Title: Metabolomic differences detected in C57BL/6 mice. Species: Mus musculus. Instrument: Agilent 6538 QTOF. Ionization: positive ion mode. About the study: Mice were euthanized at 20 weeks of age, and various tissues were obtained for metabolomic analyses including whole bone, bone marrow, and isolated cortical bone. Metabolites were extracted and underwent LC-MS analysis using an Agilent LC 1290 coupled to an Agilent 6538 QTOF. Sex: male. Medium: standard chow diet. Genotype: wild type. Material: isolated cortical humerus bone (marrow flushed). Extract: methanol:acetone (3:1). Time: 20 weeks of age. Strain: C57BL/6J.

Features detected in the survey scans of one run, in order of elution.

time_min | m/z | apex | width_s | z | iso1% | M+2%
0.16 | 177.010 | 1.5e3 | 6 | - | - | -
0.19 | 212.140 | 7.4e3 | 41 | - | - | -
0.19 | 134.093 | 5.6e3 | 44 | - | - | -
0.19 | 121.086 | 4.5e3 | 40 | - | - | -
0.19 | 144.977 | 4.2e3 | 40 | - | - | -
0.19 | 130.155 | 3.6e3 | 40 | - | - | -
0.19 | 160.031 | 3.3e3 | 39 | - | - | -
0.19 | 256.957 | 2.9e3 | 37 | - | - | -
0.19 | 216.918 | 1.7e3 | 25 | - | - | -
0.19 | 338.958 | 1.5e3 | 16 | - | - | -
0.19 | 152.115 | 1.5e3 | 42 | - | - | -
0.19 | 974.797 | 1.4e3 | 19 | - | - | -
0.21 | 162.992 | 8.7e3 | 37 | 1 | 8 | -
0.21 | 362.917 | 7.1e3 | 17 | - | - | -
0.21 | 498.891 | 5.1e3 | 36 | - | - | -
0.21 | 167.152 | 3.7e3 | 34 | - | - | -
0.21 | 270.969 | 3.5e3 | 10 | - | - | -
0.21 | 164.139 | 2.8e3 | 40 | - | - | -
0.21 | 204.053 | 2.5e3 | 11 | - | - | -
0.21 | 274.058 | 2.5e3 | 17 | - | - | -
0.21 | 146.978 | 1.8e3 | 13 | - | - | -
0.21 | 502.923 | 1.6e3 | 11 | - | - | -
0.21 | 200.945 | 1.5e3 | 17 | - | - | -
0.21 | 198.988 | 1.5e3 | 8 | - | - | -
0.23 | 132.984 | 8.4e3 | 39 | - | - | -
0.23 | 226.152 | 7.4e3 | 42 | - | - | -
0.23 | 184.972 | 6.8e3 | 7 | - | - | -
0.23 | 298.016 | 2.4e3 | 5 | - | - | -
0.23 | 141.134 | 1.9e3 | 29 | - | - | -
0.23 | 343.210 | 1.8e3 | 12 | - | - | -
0.23 | 369.252 | 1.8e3 | 29 | - | - | -
0.23 | 515.882 | 1.4e3 | 17 | - | - | -
0.25 | 108.077 | 1.0e4 | 40 | - | - | -
0.25 | 298.965 | 4.2e3 | 39 | - | - | -
0.25 | 231.053 | 4.2e3 | 22 | - | - | -
0.25 | 315.181 | 2.0e3 | 5 | - | - | -
0.25 | 104.104 | 1.8e3 | 35 | - | - | -
0.28 | 162.123 | 8.8e3 | 40 | - | - | -
0.28 | 305.148 | 3.9e3 | 23 | - | - | -
0.28 | 770.841 | 2.7e3 | 18 | - | - | -
0.28 | 101.114 | 2.6e3 | 26 | - | - | -
0.28 | 389.243 | 1.8e3 | 39 | - | - | -
0.30 | 135.001 | 8.0e3 | 39 | - | - | -
0.30 | 217.097 | 7.1e3 | 40 | - | - | -
0.30 | 125.087 | 5.1e3 | 37 | - | - | -
0.30 | 255.054 | 3.9e3 | 39 | - | - | -
0.30 | 131.959 | 3.1e3 | 34 | - | - | -
0.30 | 107.070 | 3.0e3 | 36 | - | - | -
0.30 | 233.072 | 2.3e3 | 39 | - | - | -
0.30 | 198.121 | 1.6e3 | 18 | - | - | -
0.30 | 366.956 | 1.4e3 | 33 | - | - | -
0.32 | 430.908 | 5.9e3 | 30 | - | - | -
0.32 | 702.850 | 3.1e3 | 24 | - | - | -
0.32 | 437.183 | 2.6e3 | 21 | - | - | -
0.32 | 269.991 | 2.3e3 | 8 | - | - | -
0.32 | 296.289 | 1.7e3 | 14 | - | - | -
0.32 | 320.949 | 1.5e3 | 35 | - | - | -
0.32 | 260.044 | 1.4e3 | 18 | - | - | -
0.34 | 138.097 | 9.0e3 | 41 | - | - | -
0.34 | 566.880 | 4.5e3 | 37 | - | - | -
0.34 | 190.039 | 2.5e3 | 39 | - | - | -
0.34 | 289.119 | 2.5e3 | 20 | - | - | -
0.34 | 106.062 | 2.1e3 | 40 | - | - | -
0.34 | 431.060 | 2.1e3 | 39 | - | - | -
0.37 | 294.932 | 1.3e4 | 37 | - | - | -
0.37 | 362.924 | 5.5e3 | 14 | - | - | -
0.37 | 270.975 | 4.0e3 | 16 | - | - | -
0.37 | 634.865 | 3.6e3 | 30 | - | - | -
0.37 | 104.954 | 2.6e3 | 15 | - | - | -
0.37 | 291.110 | 2.5e3 | 20 | - | - | -
0.37 | 349.176 | 1.6e3 | 38 | - | - | -
0.37 | 906.812 | 1.5e3 | 29 | - | - | -
0.39 | 139.121 | 4.8e3 | 31 | - | - | -
0.39 | 319.145 | 3.0e3 | 30 | 1 | 26 | -
0.39 | 128.140 | 2.6e3 | 29 | - | - | -
0.39 | 252.965 | 2.1e3 | 29 | - | - | -
0.39 | 838.824 | 2.0e3 | 17 | - | - | -
0.41 | 137.110 | 1.0e4 | 39 | - | - | -
0.41 | 111.088 | 4.8e3 | 41 | - | - | -
0.41 | 120.983 | 4.3e3 | 22 | - | - | -
0.41 | 158.013 | 1.7e3 | 26 | - | - | -
0.41 | 213.139 | 1.7e3 | 20 | - | - | -
0.44 | 243.936 | 2.9e3 | 39 | - | - | -
0.44 | 126.969 | 2.0e3 | 28 | - | - | -
0.44 | 177.010 | 2.0e3 | 10 | - | - | -
0.44 | 163.125 | 1.8e3 | 39 | - | - | -
0.46 | 176.062 | 6.4e3 | 37 | - | - | -
0.46 | 107.965 | 3.9e3 | 39 | - | - | -
0.46 | 213.007 | 2.0e3 | 31 | - | - | -
0.48 | 268.958 | 2.5e3 | 39 | - | - | -
0.48 | 312.033 | 2.2e3 | 34 | - | - | -
0.50 | 135.102 | 2.8e3 | 34 | - | - | -
0.50 | 288.150 | 2.4e3 | 39 | - | - | -
0.50 | 702.859 | 2.2e3 | 10 | - | - | -
0.50 | 311.002 | 1.6e3 | 37 | - | - | -
0.53 | 146.978 | 2.2e3 | 20 | - | - | -
0.53 | 838.824 | 1.7e3 | 14 | - | - | -
0.55 | 362.917 | 6.5e3 | 14 | - | - | -
0.55 | 291.116 | 2.6e3 | 18 | - | - | -
0.55 | 273.160 | 1.7e3 | 23 | - | - | -
